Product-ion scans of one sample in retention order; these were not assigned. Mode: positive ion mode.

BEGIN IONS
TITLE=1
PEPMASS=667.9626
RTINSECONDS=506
117.0958 71
157.1087 32
175.1386 33
233.1787 30
389.2526 36
447.2565 33
505.3049 21
563.3500 29
621.3753 28
622.4008 23
641.4249 18
641.9373 20
664.4538 22
664.7648 65
665.0982 100
665.4381 67
665.7671 65
666.1007 28
END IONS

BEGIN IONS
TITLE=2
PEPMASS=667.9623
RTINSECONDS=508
117.0617 24
117.0956 39
157.1284 23
233.1790 19
313.2048 19
389.2535 17
447.2561 21
505.3071 15
563.3459 21
621.3820 16
641.4479 18
641.9391 25
664.4454 22
664.7652 70
665.0978 100
665.4379 75
665.7751 22
666.0953 16
END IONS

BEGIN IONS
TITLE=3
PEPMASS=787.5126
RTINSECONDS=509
99.0866 5
103.0440 3
117.0962 12
157.1093 4
157.1278 3
158.0794 3
175.1372 7
186.1298 5
233.1788 4
313.2006 3
331.2155 3
371.2404 2
389.2523 4
447.2952 5
507.2780 3
623.3639 3
739.4467 4
787.5139 100
END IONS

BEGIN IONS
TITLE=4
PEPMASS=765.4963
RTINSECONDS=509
59.0561 2
99.0868 2
115.0807 3
117.0955 14
157.1074 2
157.1248 4
175.1372 7
186.1273 3
291.2193 2
313.2020 2
347.1731 2
389.2548 4
447.2918 4
579.3484 4
637.3778 3
753.4589 3
763.4959 4
765.5001 100
END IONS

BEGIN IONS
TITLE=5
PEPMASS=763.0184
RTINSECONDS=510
99.0857 35
103.0437 29
115.0807 29
117.0961 100
157.1122 54
175.1367 87
186.1250 31
233.1769 52
291.2167 32
331.2173 29
347.1677 36
389.2472 43
405.2117 31
447.2975 37
463.2550 34
505.3391 58
753.4562 29
759.4998 60
END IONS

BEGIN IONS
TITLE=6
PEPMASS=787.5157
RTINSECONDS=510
87.0508 3
99.0867 4
115.0799 4
117.0962 15
157.1149 5
175.1367 7
186.1290 4
187.1014 3
215.1490 3
233.1769 4
389.2479 5
449.2424 3
505.3398 4
565.3232 3
623.3621 3
681.4036 3
739.4484 4
787.5138 100
END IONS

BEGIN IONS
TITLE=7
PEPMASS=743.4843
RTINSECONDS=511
99.0858 2
103.0453 2
117.0952 6
157.1110 2
175.1353 5
186.1286 3
233.1794 3
331.2111 2
389.2516 5
447.2935 3
477.2725 3
505.3450 2
535.3032 2
563.3828 2
593.3469 2
651.3955 3
709.4429 3
743.4883 100
END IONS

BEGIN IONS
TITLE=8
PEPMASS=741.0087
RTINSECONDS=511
99.0860 27
103.0440 27
115.0802 28
117.0967 100
147.0716 21
157.1085 27
157.1257 26
175.1380 63
186.1276 46
233.1806 38
331.2126 24
389.2520 50
419.2267 29
447.2969 33
496.3398 21
505.3381 24
651.3859 25
737.4952 36
END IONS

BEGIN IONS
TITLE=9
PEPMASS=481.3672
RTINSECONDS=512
165.0958 55
205.1275 18
481.3695 100
END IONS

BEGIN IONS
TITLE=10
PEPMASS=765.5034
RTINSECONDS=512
103.0452 4
108.0938 3
115.0800 5
117.0954 10
157.1252 5
175.1371 6
186.1306 4
233.1758 3
347.1751 4
389.2564 5
447.2975 7
463.2538 3
487.3225 3
637.3751 3
695.4141 6
753.4767 3
763.5278 3
765.5018 100
END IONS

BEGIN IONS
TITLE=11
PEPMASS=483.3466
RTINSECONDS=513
481.3666 22
483.3471 100
END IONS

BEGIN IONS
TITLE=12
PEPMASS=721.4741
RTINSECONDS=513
87.0513 3
99.0867 3
103.0432 4
117.0967 10
157.1108 2
157.1264 2
175.1376 5
186.1289 3
233.1798 4
313.2058 2
433.2387 2
447.2951 4
491.2839 2
549.3200 2
607.3632 3
665.4055 3
718.7965 3
721.4749 100
END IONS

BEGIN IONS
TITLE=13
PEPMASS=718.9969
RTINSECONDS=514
99.0861 36
103.0444 38
108.0909 24
117.0963 100
157.1091 27
157.1270 39
175.1380 53
233.1787 33
313.2006 30
331.2145 33
389.2518 30
433.2412 37
447.2959 48
491.2866 32
505.3335 37
549.3302 29
621.4258 23
715.4882 23
END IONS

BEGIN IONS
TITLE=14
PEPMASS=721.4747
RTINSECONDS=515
115.0806 2
117.0967 6
157.1110 5
175.1398 5
186.1268 4
233.1785 4
371.2447 2
375.2012 4
389.2577 3
433.2465 2
447.2920 2
491.2787 2
505.3326 2
549.3270 3
607.3699 3
665.4037 3
718.5031 2
721.4733 100
END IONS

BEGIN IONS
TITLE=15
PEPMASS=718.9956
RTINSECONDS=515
99.0833 56
108.0917 47
115.0787 60
117.0956 68
157.1264 65
175.1388 80
184.0752 37
186.1270 43
208.1246 34
233.1781 73
308.2992 35
331.2164 38
447.2906 64
491.2794 45
549.3202 76
607.3728 33
665.4229 53
715.4913 100
END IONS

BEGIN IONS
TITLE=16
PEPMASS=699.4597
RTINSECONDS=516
99.0850 2
117.0600 5
117.0959 9
157.1266 3
175.1380 8
233.1781 4
306.2828 3
389.2181 3
389.2529 5
447.2602 3
563.3441 3
621.3856 3
639.4154 3
639.7673 3
640.0988 5
679.4259 4
697.4369 3
699.4604 100
END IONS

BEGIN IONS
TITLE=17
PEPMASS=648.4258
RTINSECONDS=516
117.0953 6
157.1252 6
175.1365 12
403.2348 6
447.2975 8
563.3801 7
591.0665 6
612.4203 28
612.9131 18
613.4202 15
621.4172 9
644.7483 8
645.0734 12
645.4112 17
645.4751 10
645.7411 11
646.0794 7
648.4276 100
END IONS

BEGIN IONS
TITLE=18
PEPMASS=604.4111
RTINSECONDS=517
99.0854 45
117.0958 48
133.0903 43
175.1382 100
331.2115 64
369.3572 35
371.2389 37
389.2514 84
390.2597 48
433.2598 44
437.2454 38
447.2950 66
462.2836 42
505.3353 50
549.3446 63
553.3198 80
563.3929 36
601.3791 36
END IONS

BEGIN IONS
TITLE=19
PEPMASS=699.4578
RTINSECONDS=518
117.0612 3
117.0952 8
157.1100 3
157.1235 3
175.1358 4
186.1292 3
233.1806 3
371.2470 3
389.2156 3
389.2551 3
447.2621 3
447.2867 3
505.3252 4
563.3425 4
621.3840 3
670.9612 3
679.4276 3
699.4600 100
END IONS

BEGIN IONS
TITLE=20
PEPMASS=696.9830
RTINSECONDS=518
99.0854 29
108.0915 23
117.0592 37
117.0956 100
133.0910 28
157.1077 26
157.1270 46
175.1372 65
177.1163 31
233.1790 30
389.2149 38
389.2559 39
447.2575 35
505.3059 31
563.3476 39
621.3893 26
670.4573 33
693.4671 40
END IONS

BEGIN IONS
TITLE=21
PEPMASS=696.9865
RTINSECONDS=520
87.0492 29
99.0852 38
108.0910 28
115.0811 29
117.0978 73
175.1373 54
233.1763 38
306.2873 33
389.2188 29
389.2530 41
447.2893 47
505.3053 38
621.3995 28
639.7576 30
670.4557 38
670.9594 46
693.4727 100
693.9714 39
END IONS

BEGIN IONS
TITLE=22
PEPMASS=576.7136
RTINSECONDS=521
87.0496 10
117.0963 16
133.0904 7
175.1371 8
233.1779 10
313.2028 10
331.2109 11
349.1897 10
389.2516 20
390.2605 5
418.2524 6
447.2892 15
505.3329 20
523.3117 10
561.3719 6
563.3768 11
574.3605 8
576.7110 100
END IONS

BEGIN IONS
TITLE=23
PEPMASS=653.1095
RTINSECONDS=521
99.0859 64
115.0796 69
117.0980 97
133.0923 52
144.0824 66
175.1382 67
177.1161 73
389.2548 50
447.2968 46
449.2695 45
461.3001 49
463.2837 47
567.3394 51
595.3982 81
595.7287 96
621.4172 49
650.0860 100
651.4197 74
END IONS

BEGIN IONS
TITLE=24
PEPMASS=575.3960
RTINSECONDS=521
89.0653 39
99.0868 40
117.0970 77
133.0926 39
157.1281 28
331.2145 52
371.2430 50
389.2516 85
407.2256 33
447.2942 100
465.2709 33
505.3360 72
523.3118 40
534.3358 36
534.8463 30
558.4741 26
563.3763 45
573.4215 30
END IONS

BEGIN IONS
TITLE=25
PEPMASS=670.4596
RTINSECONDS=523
99.0879 4
117.0964 12
133.0906 3
157.1072 3
157.1267 3
175.1378 7
233.1762 5
313.2007 3
331.2136 3
389.2534 8
447.2970 5
505.3335 5
563.3782 9
610.0753 6
610.4091 6
668.4083 3
668.7509 6
670.4576 100
END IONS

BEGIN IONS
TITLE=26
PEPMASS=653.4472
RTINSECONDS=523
87.0488 64
99.0841 42
108.0932 48
117.0964 100
133.0892 53
144.0823 32
157.1306 41
175.1366 60
177.1164 55
195.0984 33
447.2948 40
505.3293 36
535.3467 37
563.3757 30
595.4028 41
595.7303 41
650.4237 54
651.4106 42
END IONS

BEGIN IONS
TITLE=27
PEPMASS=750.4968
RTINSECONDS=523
103.0448 3
117.0968 7
157.1230 4
175.1367 6
186.1290 4
233.1783 4
313.2025 5
375.2018 5
389.2525 5
433.2391 3
447.2927 5
505.3337 4
607.3655 3
747.4888 15
747.8203 20
748.1575 9
748.4919 5
750.4958 100
END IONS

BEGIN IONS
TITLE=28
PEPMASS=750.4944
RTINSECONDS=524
115.0805 4
117.0969 9
157.1260 4
175.1367 8
186.1266 4
233.1810 4
389.2538 4
433.2404 3
447.2951 6
549.3298 3
607.3704 4
665.4135 3
723.4412 3
747.4844 16
747.8218 13
748.1517 11
748.4922 8
750.4941 100
END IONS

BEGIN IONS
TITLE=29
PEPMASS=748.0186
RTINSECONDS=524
99.0854 21
115.0812 21
117.0965 45
144.0819 15
157.1264 20
175.1370 24
233.1786 24
291.2185 14
313.1996 13
331.2169 13
389.2471 27
723.4603 17
744.4987 20
744.8477 71
745.1822 100
745.5138 60
745.8538 43
746.1832 14
END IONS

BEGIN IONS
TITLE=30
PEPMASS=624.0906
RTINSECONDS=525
87.0500 11
99.0865 18
103.0448 10
117.0967 28
133.0909 16
166.0949 9
175.1365 10
177.1133 12
233.1778 13
331.2093 13
389.2477 19
447.2947 18
477.9936 9
505.3268 11
563.3667 13
620.7209 13
621.4122 15
622.0302 100
END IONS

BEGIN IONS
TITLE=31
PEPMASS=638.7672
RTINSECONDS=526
99.0850 28
108.0905 30
115.0802 30
117.0962 66
133.0907 49
157.1203 37
175.1389 100
177.1175 37
233.1789 31
313.1995 47
389.2558 51
447.2963 58
448.2998 40
481.2674 42
505.3344 65
563.3754 38
597.3461 28
621.4227 29
END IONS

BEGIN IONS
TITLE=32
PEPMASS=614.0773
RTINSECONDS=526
117.0965 16
175.1384 6
177.1182 7
389.2205 7
389.2540 14
407.1922 14
447.2620 7
447.2975 13
465.2366 7
505.3330 8
610.7361 68
611.0158 7
611.0707 100
611.4044 47
611.7414 15
611.9115 6
612.0720 11
612.4167 8
END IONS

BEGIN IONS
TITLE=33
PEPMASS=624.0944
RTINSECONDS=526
89.0638 20
99.0857 12
117.0963 38
133.0914 16
144.0813 17
157.1288 13
175.1362 27
177.1131 12
233.1787 14
371.2461 13
389.2540 28
447.2920 42
468.2873 12
505.3396 12
540.0118 11
563.3801 12
621.4169 21
622.0303 100
END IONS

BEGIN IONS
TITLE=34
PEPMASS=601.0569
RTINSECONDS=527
99.0865 7
117.0973 15
133.0944 11
175.1379 11
233.1761 6
313.1975 9
371.2427 6
389.2561 18
390.2641 7
421.2036 7
447.2945 17
454.2663 6
479.2479 6
505.3308 9
512.3149 6
541.8330 6
599.3774 7
601.0514 100
END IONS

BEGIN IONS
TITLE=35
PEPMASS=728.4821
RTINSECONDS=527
87.0497 4
117.0964 12
157.1108 3
175.1371 8
177.1219 3
186.1277 3
233.1785 3
306.2811 5
331.2148 3
389.2141 4
389.2527 5
447.2588 4
447.2937 5
563.3554 3
621.3844 4
699.4890 3
703.4661 3
728.4809 100
END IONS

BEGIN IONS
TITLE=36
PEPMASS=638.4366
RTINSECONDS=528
115.0798 62
117.0967 86
133.0923 42
144.0833 50
157.1267 54
175.1355 47
313.2014 43
331.2115 55
389.2550 100
447.2961 97
505.3341 85
513.3167 41
539.3057 49
563.3727 55
621.4177 41
635.0670 60
635.4078 49
635.7503 42
END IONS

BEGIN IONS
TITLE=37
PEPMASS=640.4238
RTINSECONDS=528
99.0852 8
115.0800 6
117.0949 18
157.1106 5
157.1280 6
175.1374 9
313.1984 5
389.2519 14
447.2940 14
484.3015 5
505.3360 6
563.3758 6
571.3519 7
621.4069 6
637.4214 12
637.9246 6
638.4075 6
640.4197 100
END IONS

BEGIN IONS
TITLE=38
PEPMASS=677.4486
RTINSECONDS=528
89.0666 7
117.0969 20
133.0918 12
175.1367 15
177.1164 7
331.2086 10
389.2489 11
447.2825 7
637.4174 6
641.4342 27
641.9382 13
642.4405 11
674.1102 22
674.2203 6
674.4415 32
674.7767 17
675.1011 14
677.4461 100
END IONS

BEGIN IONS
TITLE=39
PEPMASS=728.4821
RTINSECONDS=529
87.0512 3
99.0855 3
115.0786 3
117.0956 9
157.1107 4
175.1382 5
186.1296 3
233.1802 3
306.2818 5
389.2557 4
447.2915 4
505.3352 3
563.3657 4
679.4228 3
699.4792 3
699.9816 2
703.7999 2
728.4837 100
END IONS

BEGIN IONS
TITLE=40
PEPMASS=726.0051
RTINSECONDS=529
99.0864 30
117.0965 100
157.1270 57
175.1368 96
233.1783 44
306.2816 30
331.2134 31
389.2182 34
389.2502 42
447.2601 31
447.2971 51
505.3049 62
563.3754 34
679.4295 38
699.4771 46
722.4980 29
723.1086 29
723.4694 31
END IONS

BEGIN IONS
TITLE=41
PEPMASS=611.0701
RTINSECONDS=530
87.0507 6
89.0646 7
117.0958 17
133.0882 9
175.1388 8
313.1991 6
331.2070 5
382.2300 7
389.2488 10
393.2104 7
440.7744 7
447.2917 14
505.3353 10
527.3386 8
567.3337 6
609.0320 9
609.3609 6
611.0680 100
END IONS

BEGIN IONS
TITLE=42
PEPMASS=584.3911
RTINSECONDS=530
115.0818 5
117.0989 4
175.1384 4
233.1776 4
299.1421 100
300.1450 22
313.2023 5
319.1389 4
389.2515 4
447.2932 8
505.3376 7
581.2949 4
581.3796 21
581.7206 33
582.0516 13
582.3723 31
582.7355 4
582.8753 19
END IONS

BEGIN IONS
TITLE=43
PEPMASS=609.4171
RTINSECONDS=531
87.0511 32
89.0656 44
117.0959 74
133.0892 53
175.1361 56
233.1772 40
331.2137 44
389.2518 99
390.2564 31
393.2176 64
447.2958 100
451.2585 34
469.2958 31
505.3304 45
527.3396 34
563.3816 35
567.3345 38
606.0667 67
END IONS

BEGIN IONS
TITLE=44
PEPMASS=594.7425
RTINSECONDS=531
117.0957 100
157.1092 24
157.1277 27
177.1171 24
186.1249 25
233.1791 21
313.1996 35
331.2104 24
349.1830 22
389.2507 43
407.2314 27
429.2833 27
447.2881 60
505.3301 56
523.3131 30
563.3760 25
581.3513 33
592.3696 28
END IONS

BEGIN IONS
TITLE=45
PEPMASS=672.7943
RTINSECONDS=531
87.0491 5
117.0970 12
133.0917 6
157.1257 5
175.1383 12
233.1799 6
349.1845 5
371.2408 5
389.2517 7
419.2620 5
447.2891 7
615.4153 5
667.4301 5
669.4464 19
669.7666 7
669.9543 19
670.4580 100
670.9619 70
END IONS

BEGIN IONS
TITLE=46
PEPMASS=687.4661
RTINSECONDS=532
87.0496 28
89.0648 42
99.0864 47
117.0961 100
133.0898 57
157.1264 51
175.1397 64
177.1174 41
433.2759 25
437.2469 22
447.2862 32
503.3128 25
505.3341 30
563.3761 25
629.4263 37
629.7547 38
684.4568 24
684.7766 21
END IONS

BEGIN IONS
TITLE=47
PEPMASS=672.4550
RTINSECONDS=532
89.0639 6
99.0900 6
117.0950 17
133.0914 9
166.0959 7
175.1368 12
177.1155 9
313.1995 7
505.3362 7
614.7412 9
615.0859 6
623.3988 6
639.4032 6
669.1046 6
669.4453 33
669.7654 12
669.9537 20
670.4604 100
END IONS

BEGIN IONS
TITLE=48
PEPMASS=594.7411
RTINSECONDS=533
87.0482 35
117.0964 100
144.0829 33
157.1233 31
175.1364 51
313.2016 52
331.2100 33
389.2478 75
407.2246 61
447.2894 56
465.2690 37
505.3339 72
563.3742 69
564.3857 33
581.3553 40
591.3810 40
591.8835 37
592.3792 66
END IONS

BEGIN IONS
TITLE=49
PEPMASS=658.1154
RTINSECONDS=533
99.0855 24
117.0965 100
133.0910 77
144.0822 30
157.1264 29
175.1375 48
177.1176 57
233.1779 41
349.1858 24
389.2515 41
447.2899 52
463.2868 27
609.3885 26
639.3901 30
651.4244 25
654.4133 25
654.7621 32
655.4291 49
END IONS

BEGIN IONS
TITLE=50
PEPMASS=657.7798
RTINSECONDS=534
89.0649 41
115.0794 25
117.0966 100
133.0884 38
144.0839 31
157.1260 56
175.1379 54
177.1167 26
361.2256 29
389.2553 29
447.2949 32
505.3340 48
579.3701 24
621.4089 25
623.4008 25
637.4140 24
654.4132 26
655.4241 25
END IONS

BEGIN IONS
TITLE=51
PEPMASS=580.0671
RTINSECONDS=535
87.0527 4
115.0802 3
117.0957 10
175.1390 7
299.1422 100
305.1709 4
331.2133 3
363.2012 4
367.2146 3
387.2332 5
389.2531 15
425.2621 4
447.3000 9
479.2841 4
505.3405 4
512.3251 5
563.3779 5
577.0322 4
END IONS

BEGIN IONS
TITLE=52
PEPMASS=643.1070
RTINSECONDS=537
87.0500 45
115.0800 45
117.0961 100
133.0923 52
157.1256 43
175.1373 61
380.2478 36
389.2545 52
447.2849 75
462.2875 30
505.3381 54
563.3745 44
611.3603 28
621.4211 38
639.6633 44
639.7397 28
640.0740 28
641.4302 34
END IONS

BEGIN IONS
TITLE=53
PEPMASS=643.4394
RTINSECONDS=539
89.0640 35
115.0816 35
117.0953 100
133.0918 48
175.1368 81
233.1783 55
313.2028 45
331.2068 31
389.2549 71
447.2945 69
495.2816 35
505.3345 50
549.3552 51
553.3137 49
563.3804 51
611.3640 49
621.4213 36
640.4194 51
END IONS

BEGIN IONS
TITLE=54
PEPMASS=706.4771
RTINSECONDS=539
87.0504 13
99.0860 19
115.0797 19
117.0955 34
133.0901 30
151.0906 13
157.1281 18
175.1370 39
177.1159 16
184.0754 21
389.2518 13
447.2891 12
623.4180 14
670.4518 16
697.4384 12
703.4481 13
704.1223 13
706.4684 100
END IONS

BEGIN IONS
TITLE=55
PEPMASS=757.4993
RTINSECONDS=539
115.0799 3
117.0592 3
117.0966 11
157.1053 3
157.1263 6
175.1380 8
186.1285 3
233.1783 5
389.2142 4
389.2545 7
447.2600 4
447.2963 7
505.3300 5
563.3800 4
621.3840 4
679.4532 4
737.4705 3
757.5032 100
END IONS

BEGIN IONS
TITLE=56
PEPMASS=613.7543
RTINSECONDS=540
99.0867 12
117.0957 21
133.0907 10
175.1371 11
177.1165 11
233.1803 11
349.1838 10
355.0719 15
389.2543 16
405.2476 12
407.2240 12
447.2895 15
505.3352 14
563.3784 17
610.7292 9
611.0659 13
611.3903 100
611.8918 51
END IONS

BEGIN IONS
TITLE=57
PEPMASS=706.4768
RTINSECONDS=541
87.0490 39
99.0850 60
115.0818 58
117.0957 100
133.0900 81
144.0815 72
157.1281 58
175.1371 89
177.1165 43
184.0768 69
233.1791 65
649.1025 43
653.4199 33
670.4600 33
670.9523 34
679.4574 35
681.4434 40
703.4617 44
END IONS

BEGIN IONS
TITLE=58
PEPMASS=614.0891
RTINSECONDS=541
87.0495 20
99.0857 27
117.0953 48
133.0927 24
157.1277 20
175.1373 30
177.1193 24
331.1996 19
355.0697 44
389.2547 47
407.2256 25
447.2902 41
505.3364 45
563.3752 45
581.3589 22
611.3905 100
611.8945 88
612.3969 31
END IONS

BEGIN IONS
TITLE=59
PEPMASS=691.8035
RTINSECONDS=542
81.0365 22
89.0654 59
99.0859 42
117.0959 89
133.0909 100
157.1268 34
175.1368 56
177.1162 45
389.2521 36
393.2162 28
447.2883 40
505.3300 37
535.3452 22
563.3775 28
621.4235 24
634.4314 28
667.4241 23
688.7796 85
END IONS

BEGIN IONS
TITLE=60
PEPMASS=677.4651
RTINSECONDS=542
89.0643 30
99.0857 26
117.0954 100
133.0926 47
157.1245 28
175.1349 51
233.1790 25
389.2504 35
396.2408 26
435.2645 27
447.3013 28
461.2914 24
477.3031 27
505.3385 25
653.4083 25
674.1121 25
674.4492 55
674.7745 27
END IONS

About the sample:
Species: Mus musculus
Instrument: impact
This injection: latitude and longitude as deposited: 32.84 N, 117.26 W; material: feces; treatment: Trypanosoma cruzi infection (CL+Luc); time: day 0 post-infection; health: Chagas disease (infected); method: LC-MS C18 positive ESI, maXis Impact; infection phase: pre; extract: 50% methanol
Repository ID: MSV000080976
